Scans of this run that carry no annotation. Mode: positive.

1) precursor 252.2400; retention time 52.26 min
138.185 21%
140.172 17%
153.157 24%
155.156 4%
180.228 100%

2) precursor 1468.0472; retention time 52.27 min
706.813 70%
707.798 47%
708.885 16%
709.751 7%
720.900 13%
721.880 15%
722.918 7%
728.707 4%
738.986 4%
757.864 6%
760.930 13%
761.844 22%
762.859 100%
763.873 42%
777.026 5%
830.579 4%
889.994 14%
1115.542 4%
1209.197 4%
1215.359 4%
1409.474 6%
1434.366 4%

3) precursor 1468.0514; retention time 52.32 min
706.896 71%
707.884 33%
708.815 22%
709.951 7%
710.891 8%
720.899 14%
721.907 14%
728.836 4%
759.362 5%
760.168 11%
760.939 50%
761.919 97%
762.937 100%
773.830 4%
774.832 4%
776.014 11%
776.881 8%
889.980 9%
890.968 6%
1116.123 4%
1409.496 7%
1450.646 3%

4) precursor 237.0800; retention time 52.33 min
116.968 100%
134.979 10%
152.989 3%
195.036 74%
237.083 2%

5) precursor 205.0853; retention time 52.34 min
123.159 12%
134.145 8%
135.142 41%
145.144 3%
146.065 12%
148.196 7%
149.187 100%
163.166 40%
170.867 5%
188.202 18%

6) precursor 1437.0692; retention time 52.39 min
706.806 93%
707.790 40%
708.823 7%
720.811 11%
721.849 6%
730.851 5%
731.905 14%
732.830 100%
733.802 31%
746.832 14%
747.818 5%
889.907 6%
890.935 3%
915.927 5%
916.947 3%
1379.426 5%
1380.472 4%

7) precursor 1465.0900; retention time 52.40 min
706.807 54%
707.800 89%
708.788 52%
709.800 9%
720.762 8%
721.838 13%
722.831 9%
732.815 24%
733.825 10%
756.868 54%
757.826 100%
758.820 76%
759.903 14%
770.847 7%
771.868 15%
772.838 12%
890.929 5%
891.902 4%
940.938 6%
941.935 6%
1405.408 10%
1406.384 4%

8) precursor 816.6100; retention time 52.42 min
184.103 100%
561.682 3%
629.753 5%
630.789 5%
631.763 38%
731.696 9%
757.838 2%
798.104 2%
798.845 11%

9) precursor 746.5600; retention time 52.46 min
184.194 100%
185.162 27%
186.189 6%
686.707 4%
687.707 9%
728.896 4%

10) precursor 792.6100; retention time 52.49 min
184.165 31%
509.618 8%
522.557 11%
573.659 5%
604.651 12%
605.764 53%
606.747 23%
607.789 100%
609.749 6%
616.521 9%
633.664 12%
634.678 8%
651.849 12%
662.698 8%
707.829 17%
732.988 7%
733.792 27%
734.983 7%
746.713 6%
758.859 6%
760.899 5%
774.889 69%

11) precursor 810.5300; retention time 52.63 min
184.094 24%
185.129 4%
208.015 72%
233.098 8%
244.130 2%
262.081 43%
454.389 3%
528.403 2%
544.559 3%
577.730 4%
578.729 3%
603.722 81%
625.703 69%
643.743 9%
669.687 9%
712.763 40%
723.689 100%
724.584 3%
751.776 4%
791.944 2%
792.825 19%
793.759 4%

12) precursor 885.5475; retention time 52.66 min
283.068 37%
603.739 17%
625.698 100%
626.503 3%
643.743 3%
868.013 4%

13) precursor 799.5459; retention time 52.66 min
120.966 12%
125.000 2%
184.073 100%
185.077 11%
195.003 4%
207.997 3%
339.289 17%
341.304 19%
361.273 3%
433.229 3%
459.247 27%
461.263 14%
487.277 4%

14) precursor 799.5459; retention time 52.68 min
184.204 21%
459.434 97%
461.412 49%
487.539 7%
515.659 6%
533.713 15%
587.864 8%
607.765 7%
614.866 16%
627.822 18%
658.806 26%
687.958 13%
723.859 9%
739.824 7%
740.732 8%
741.695 9%
743.844 11%
753.952 7%
763.904 8%
767.907 33%
781.778 100%
782.771 11%

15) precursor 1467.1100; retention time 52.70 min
732.797 60%
733.798 100%
734.770 65%
735.750 9%
746.779 8%
747.807 16%
748.806 10%
915.900 3%
916.889 6%
917.895 5%
1407.451 5%

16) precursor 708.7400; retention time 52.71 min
125.000 2%
184.073 100%
185.077 24%
186.077 13%
354.373 3%
355.376 4%

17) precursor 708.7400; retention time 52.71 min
184.155 100%
185.134 33%
186.231 15%
356.311 8%
596.544 3%
651.960 3%
652.715 17%
690.875 3%

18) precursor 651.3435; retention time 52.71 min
294.184 2%
322.128 31%
594.593 7%
595.615 5%
632.838 6%
634.345 100%

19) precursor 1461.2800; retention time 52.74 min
706.977 5%
728.779 67%
729.831 100%
730.846 15%
732.828 88%
733.888 28%
742.866 6%
743.837 7%
744.906 3%
746.907 19%
747.828 5%
754.417 3%
755.229 4%
755.940 6%
757.882 4%
817.957 3%
915.986 55%
916.973 7%
940.798 2%
941.990 3%
1402.616 4%
1444.558 3%

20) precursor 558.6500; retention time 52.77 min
231.825 9%
246.271 7%
267.325 6%
277.304 6%
288.362 6%
447.475 100%
495.530 7%
496.673 9%
500.709 8%
501.510 10%
503.435 11%
511.407 7%
512.758 7%
513.571 21%
517.798 7%
524.780 10%
527.762 7%
540.645 75%
541.629 69%
542.656 18%
544.664 18%
549.841 16%

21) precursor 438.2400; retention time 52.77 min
113.914 17%
235.256 14%
280.023 15%
326.378 35%
402.941 17%
420.420 100%

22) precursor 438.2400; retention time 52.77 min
109.058 4%
150.028 5%
167.197 5%
188.191 5%
254.940 10%
283.288 5%
309.869 6%
326.665 100%
367.359 5%
383.243 16%
392.747 9%
396.669 15%
401.657 22%
402.674 44%
403.978 10%
408.657 16%
409.767 6%
410.711 39%

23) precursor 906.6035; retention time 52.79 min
304.287 16%
589.431 35%
601.828 15%
604.671 23%
607.913 20%
615.698 22%
627.673 29%
643.433 14%
674.784 15%
734.022 17%
739.525 24%
755.021 17%
782.613 16%
786.791 20%
803.140 22%
815.699 26%
832.944 16%
851.858 19%
862.106 14%
879.462 16%
889.036 100%
889.911 71%

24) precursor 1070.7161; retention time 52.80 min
548.713 2%
566.765 15%
584.723 100%
585.812 3%
745.455 2%
746.804 23%
757.861 2%
908.909 39%
1053.164 6%

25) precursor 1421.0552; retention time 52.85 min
494.515 9%
617.971 10%
688.837 67%
689.767 93%
691.957 19%
702.904 13%
714.779 10%
730.953 13%
732.759 100%
733.822 44%
747.952 6%
913.792 8%
915.995 8%
917.034 5%
979.911 5%
1040.622 5%
1127.448 5%
1187.048 7%
1242.001 12%
1268.640 5%
1314.328 10%
1362.578 14%

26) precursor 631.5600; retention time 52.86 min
131.134 6%
145.170 12%
155.151 7%
163.114 7%
174.222 8%
203.257 8%
249.297 12%
290.346 11%
299.317 8%
312.973 8%
342.413 53%
343.410 33%
346.401 100%
461.763 6%
473.413 6%
519.600 15%
539.843 9%
557.711 30%
573.759 10%
575.759 23%
613.125 15%
613.904 80%

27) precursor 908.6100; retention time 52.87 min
306.340 7%
429.704 7%
581.796 8%
584.771 87%
603.924 30%
651.565 7%
669.944 8%
691.814 7%
720.913 8%
721.962 22%
722.763 100%
723.727 14%
738.876 7%
746.829 15%
794.883 8%
796.089 7%
848.847 8%
852.236 8%
876.984 8%
881.009 10%
889.897 7%
891.116 34%

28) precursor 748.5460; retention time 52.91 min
184.091 100%
184.919 4%
339.410 8%
340.296 4%
352.390 4%
389.976 3%
478.680 2%
496.738 2%
549.022 3%
561.777 2%
563.729 8%
607.758 8%
629.410 3%
658.719 3%
661.663 7%
689.183 12%
689.839 28%
690.723 8%
730.807 54%
731.864 9%
733.869 3%

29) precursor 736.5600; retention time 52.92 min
125.000 3%
184.073 100%
185.077 42%
186.078 48%
187.081 12%

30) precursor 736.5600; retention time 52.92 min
184.057 100%
185.088 54%
186.099 40%
187.133 12%
188.115 2%
595.699 7%
677.701 3%
718.899 2%

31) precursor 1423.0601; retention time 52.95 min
690.766 100%
691.790 45%
704.832 10%
705.823 5%
732.814 70%
733.779 27%
746.777 18%
747.735 5%
873.965 3%
915.835 8%
916.938 4%
1363.524 3%
1364.363 6%

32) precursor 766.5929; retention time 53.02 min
184.165 100%
184.921 7%
625.849 10%
707.771 4%
748.865 21%
749.949 2%

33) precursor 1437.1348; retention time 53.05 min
704.896 7%
705.841 64%
719.861 7%
732.809 98%
733.732 5%
746.833 9%
889.034 2%
915.848 100%
916.802 7%
1378.455 3%

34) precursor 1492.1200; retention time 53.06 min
732.813 84%
733.796 82%
734.778 16%
746.822 11%
747.791 12%
748.854 3%
758.784 80%
759.800 100%
760.794 24%
772.792 12%
773.814 14%
774.814 3%
844.960 2%
915.842 4%
916.899 6%
942.080 4%
942.954 6%
1432.453 7%
1433.537 4%

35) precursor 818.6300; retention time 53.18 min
184.169 42%
185.132 13%
246.192 7%
518.662 18%
558.693 9%
631.942 11%
632.879 13%
633.865 44%
670.810 9%
677.609 35%
699.635 7%
732.853 20%
733.861 100%
747.919 13%
758.844 16%
759.841 22%
760.895 25%
784.000 8%
786.740 12%
798.502 10%
800.931 43%
801.778 24%

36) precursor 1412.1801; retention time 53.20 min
705.815 82%
706.810 100%
707.795 23%
719.841 3%
720.795 5%
888.921 39%
889.927 62%
890.890 20%

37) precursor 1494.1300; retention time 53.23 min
732.812 39%
733.820 84%
734.816 89%
735.803 40%
736.833 7%
746.919 6%
747.879 12%
748.825 13%
749.855 8%
758.851 41%
759.859 97%
760.842 100%
761.807 47%
762.787 8%
772.883 7%
773.830 13%
774.872 14%
775.854 9%
917.960 7%
942.974 5%
943.913 6%
1434.428 11%

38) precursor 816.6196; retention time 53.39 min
184.105 70%
538.549 4%
556.477 4%
629.751 12%
630.826 16%
631.801 100%
633.890 4%
661.690 2%
730.870 2%
757.653 2%
758.896 67%
783.029 3%
798.818 6%

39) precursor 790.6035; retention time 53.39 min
184.200 5%
603.802 13%
604.771 17%
605.799 100%
606.815 3%
732.844 54%
772.920 2%

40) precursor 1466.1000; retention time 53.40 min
706.810 5%
707.789 4%
732.812 89%
733.796 100%
734.767 20%
746.817 15%
747.828 15%
748.838 3%
758.824 4%
759.804 8%
760.815 4%
915.909 4%
916.909 7%
941.923 2%
942.896 4%
943.897 5%
1406.372 4%
1407.523 3%

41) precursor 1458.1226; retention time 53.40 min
309.190 12%
544.820 7%
549.806 5%
571.713 32%
668.902 26%
677.778 3%
697.653 6%
700.832 5%
706.035 6%
720.034 5%
727.880 75%
746.798 14%
754.852 100%
760.865 7%
768.537 3%
780.837 3%
882.925 58%
883.982 90%
884.933 31%
1342.878 3%
1400.373 4%
1442.455 18%

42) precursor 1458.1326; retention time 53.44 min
308.203 10%
721.808 4%
732.872 3%
733.903 4%
754.831 3%
758.878 8%
760.114 4%
857.824 3%
882.878 100%
883.885 92%
884.976 4%
958.858 2%
1162.997 7%
1172.576 3%
1189.993 3%
1214.992 3%
1318.353 3%
1325.792 3%
1390.578 4%
1423.257 5%
1441.350 4%
1442.075 8%

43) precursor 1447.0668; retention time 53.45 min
690.774 39%
704.848 6%
714.821 10%
715.917 14%
716.818 100%
728.923 2%
730.065 5%
730.944 14%
731.777 2%
732.789 72%
733.826 14%
734.876 4%
742.919 5%
746.899 10%
758.887 38%
759.733 4%
772.936 4%
873.961 3%
915.984 6%
942.119 3%
1389.548 5%

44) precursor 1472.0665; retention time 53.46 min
573.540 4%
714.854 100%
715.883 35%
732.692 46%
733.915 12%
740.826 50%
741.724 18%
742.707 3%
747.926 5%
754.823 12%
755.727 3%
758.805 87%
759.888 46%
766.920 3%
772.871 12%
773.827 19%
838.927 5%
844.940 3%
898.476 6%
916.078 8%
951.292 3%
1438.583 4%

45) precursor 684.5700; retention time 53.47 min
252.268 12%
253.272 12%
254.275 3%
264.268 94%
265.272 100%
266.275 29%
282.279 10%
283.282 11%
284.285 3%
359.028 2%
505.516 2%
506.519 3%
522.515 2%
572.395 3%
628.455 2%

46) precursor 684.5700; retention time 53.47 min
266.333 10%
429.168 5%
491.672 5%
502.735 29%
503.684 100%
504.651 47%
505.684 15%
506.687 8%
520.691 8%
521.680 31%
522.681 14%
627.637 6%
628.651 4%

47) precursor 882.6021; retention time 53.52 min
308.121 53%
309.338 7%
311.337 6%
324.329 5%
333.397 6%
364.431 35%
544.520 6%
561.822 19%
589.872 6%
627.620 8%
628.480 10%
695.906 7%
696.728 100%
697.767 14%
741.940 5%
744.069 7%
769.965 14%
770.948 7%
822.754 36%
824.821 7%
864.150 8%
864.990 18%

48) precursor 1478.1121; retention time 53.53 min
549.684 2%
718.882 6%
719.823 5%
720.835 83%
732.920 12%
733.884 8%
734.830 17%
744.934 4%
745.874 3%
746.908 9%
758.790 100%
759.833 7%
760.927 6%
772.824 16%
903.898 5%
941.868 6%
943.929 3%
1419.414 7%

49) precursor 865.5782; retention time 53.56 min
605.760 4%
680.846 4%
732.747 21%
733.752 31%
734.767 100%
735.738 4%
848.014 4%
848.819 2%

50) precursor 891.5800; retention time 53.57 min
629.890 2%
630.840 2%
631.895 7%
758.822 13%
759.852 37%
760.840 100%
762.051 2%
860.129 3%
873.516 3%

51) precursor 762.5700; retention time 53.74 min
125.000 6%
184.073 100%
185.077 18%
186.077 20%
187.081 4%

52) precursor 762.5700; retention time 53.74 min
184.126 65%
185.084 18%
186.087 12%
187.000 6%
577.726 100%
578.755 3%
621.831 7%
744.871 3%

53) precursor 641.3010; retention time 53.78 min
340.148 21%
621.892 3%
622.890 4%
624.311 100%

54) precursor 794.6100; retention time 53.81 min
184.180 100%
185.171 28%
186.139 11%
246.204 5%
549.749 8%
611.682 5%
636.714 3%
735.785 4%
775.925 3%
776.882 10%

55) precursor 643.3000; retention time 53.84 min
340.237 9%
341.293 5%
342.221 20%
624.665 11%
625.769 33%
626.522 100%

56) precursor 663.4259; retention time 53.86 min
95.086 4%
127.886 3%
184.073 10%
197.170 3%
255.233 4%
297.171 3%
307.262 26%
308.266 13%
403.235 6%
439.203 18%
450.406 3%
495.266 100%
522.524 87%
549.304 3%
550.315 14%
551.329 82%
583.673 3%
606.374 4%
607.393 31%
614.862 3%

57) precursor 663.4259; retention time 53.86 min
308.371 5%
522.723 31%
533.667 4%
534.595 2%
551.482 13%
605.627 5%
606.588 22%
607.575 100%
644.814 3%
645.874 8%

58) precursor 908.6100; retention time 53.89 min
322.231 4%
333.401 5%
357.294 4%
579.609 5%
584.836 42%
630.366 7%
714.727 14%
722.712 100%
723.813 13%
738.793 5%
747.008 6%
753.824 5%
759.876 10%
785.902 5%
796.071 6%
796.809 6%
832.792 5%
846.169 5%
849.319 5%
850.865 8%
876.909 7%
890.970 20%

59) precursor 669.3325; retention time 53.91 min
482.654 8%
496.660 6%
544.821 8%
545.770 14%
549.878 10%
557.783 10%
567.783 11%
571.796 25%
606.917 6%
608.709 13%
609.932 6%
610.788 9%
611.776 20%
612.729 31%
613.734 73%
624.032 10%
624.752 12%
641.954 6%
647.702 6%
650.797 65%
651.778 100%
652.632 44%

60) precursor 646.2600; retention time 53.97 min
97.891 2%
98.956 2%
109.102 4%
184.072 4%
283.227 10%
298.971 3%
301.730 2%
333.176 3%
378.144 2%
589.389 3%
646.258 100%

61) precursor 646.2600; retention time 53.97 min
364.396 71%
397.324 4%
498.731 4%
515.710 4%
533.598 4%
534.727 8%
572.779 7%
583.897 5%
585.870 5%
587.713 4%
588.797 11%
589.617 29%
590.664 19%
599.765 5%
611.818 4%
614.003 4%
614.739 4%
617.949 5%
627.772 62%
628.790 100%
629.710 35%
637.394 6%

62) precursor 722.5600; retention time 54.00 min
184.118 100%
185.113 21%
227.266 2%
255.301 4%
256.271 3%
283.329 3%
284.335 3%
597.684 24%
598.674 10%

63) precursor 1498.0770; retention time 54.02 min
714.817 6%
716.871 2%
721.874 2%
722.752 3%
728.976 2%
732.876 7%
734.983 2%
738.886 2%
740.814 51%
758.803 100%
760.013 2%
761.062 3%
762.961 3%
764.909 3%
766.909 15%
772.915 5%
780.875 12%
781.882 23%
782.741 11%
784.758 10%
916.115 2%
1439.510 5%

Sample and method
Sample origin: Homo sapiens
Instrument: LTQ Orbitrap Velos
Treatment: mock infection
Material: primary human airway epithelial cells
Method: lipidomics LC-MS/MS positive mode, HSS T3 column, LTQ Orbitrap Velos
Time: 12 h
Project: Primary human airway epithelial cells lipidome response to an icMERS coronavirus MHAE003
